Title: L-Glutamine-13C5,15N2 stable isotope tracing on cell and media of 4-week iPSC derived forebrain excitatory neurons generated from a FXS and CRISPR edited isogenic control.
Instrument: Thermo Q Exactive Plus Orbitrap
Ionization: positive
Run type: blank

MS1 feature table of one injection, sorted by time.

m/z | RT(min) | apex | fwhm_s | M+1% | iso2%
264.093 | 3.42 | 7.4e4 | 19 | - | -
108.056 | 3.42 | 7.1e4 | 13 | - | -
211.180 | 3.42 | 5.7e4 | 29 | - | -
628.194 | 3.42 | 5.3e4 | 19 | - | -
238.180 | 3.42 | 5.2e4 | 15 | - | -
168.946 | 3.42 | 4.2e4 | 7 | - | -
130.086 | 3.44 | 4.8e5 | 22 | - | -
89.108 | 3.44 | 1.1e5 | 54 | - | -
252.090 | 3.44 | 7.4e4 | 19 | - | -
171.076 | 3.44 | 5.4e4 | 26 | - | -
263.102 | 3.46 | 3.3e5 | 17 | - | -
161.071 | 3.46 | 4.5e4 | 10 | - | -
224.037 | 3.49 | 3.9e5 | 15 | 11 | -
232.118 | 3.49 | 3.7e5 | 17 | - | -
197.103 | 3.49 | 2.0e5 | 19 | - | -
187.108 | 3.49 | 1.6e5 | 25 | - | -
560.470 | 3.49 | 5.5e4 | 59 | - | -
154.050 | 3.51 | 1.8e5 | 15 | - | -
219.076 | 3.51 | 1.6e5 | 20 | - | -
162.112 | 3.51 | 6.6e4 | 26 | - | -
198.076 | 3.51 | 4.5e4 | 12 | - | -
166.975 | 3.51 | 4.3e4 | 10 | - | -
144.927 | 3.54 | 2.1e5 | 54 | - | -
388.153 | 3.54 | 4.7e4 | 10 | - | -
111.044 | 3.54 | 4.2e4 | 6 | - | -
156.102 | 3.56 | 3.4e5 | 29 | - | -
204.123 | 3.56 | 1.3e5 | 26 | - | -
206.093 | 3.56 | 8.0e4 | 22 | - | -
74.099 | 3.56 | 6.3e4 | 13 | - | -
126.128 | 3.56 | 5.0e4 | 22 | - | -
209.128 | 3.56 | 3.9e4 | 10 | - | -
143.082 | 3.59 | 5.2e5 | 32 | - | -
279.101 | 3.59 | 3.8e5 | 20 | - | -
257.103 | 3.59 | 1.2e5 | 19 | - | -
322.118 | 3.59 | 6.5e4 | 17 | - | -
260.103 | 3.59 | 6.3e4 | 13 | - | -
982.274 | 3.59 | 5.4e4 | 23 | - | -
220.118 | 3.61 | 8.1e5 | 23 | 9 | -
268.118 | 3.61 | 7.8e5 | 26 | 17 | -
128.954 | 3.61 | 7.3e5 | 54 | - | -
